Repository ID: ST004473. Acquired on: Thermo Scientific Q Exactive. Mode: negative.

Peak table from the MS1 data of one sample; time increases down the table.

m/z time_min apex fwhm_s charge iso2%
156.001 16.77 7.6e5 196 - -
120.038 16.77 5.6e5 358 - -
122.033 16.77 2.0e5 16 - -
96.977 16.77 2.4e5 9 - -
136.991 16.77 2.2e5 198 - -
141.069 16.78 8.3e5 2 - -
96.938 16.78 4.3e5 1 - -
96.999 16.78 3.5e5 3 - -
157.006 16.78 2.0e5 60 - -
120.035 16.79 4.0e5 12 - -
97.000 16.79 4.9e5 6 - -
76.970 16.79 2.8e5 8 - -
74.025 16.79 2.1e5 4 - -
100.986 16.80 5.3e5 2 - -
134.973 16.81 2.1e5 6 - -
114.936 16.81 1.3e6 3 - -
114.980 16.81 2.3e5 10 - -
96.999 16.82 2.9e5 3 - -
74.025 16.82 2.0e5 2 - -
127.898 16.82 2.0e5 6 - -
140.952 16.82 9.2e5 2 - -
73.029 16.82 3.5e5 1 - -
204.913 16.82 1.7e5 5 - -
121.031 16.83 1.4e6 222 - -
115.040 16.83 7.2e5 25 1 -
158.970 16.83 2.9e5 11 - -
298.932 16.83 7.8e5 10 1 -
276.950 16.83 5.4e5 8 - -
156.928 16.83 2.1e5 11 - -
116.973 16.84 8.1e5 3 - -
220.945 16.84 5.6e5 7 - -
100.986 16.85 7.4e5 10 - -
162.960 16.85 6.5e5 7 - -
120.035 16.85 4.0e5 12 - -
240.947 16.85 3.2e5 7 - -
188.939 16.85 3.1e5 6 - -
286.917 16.85 2.4e5 6 - -
141.080 16.85 9.2e5 2 - -
261.979 16.85 2.4e5 14 - -
157.054 16.85 2.1e5 14 - -
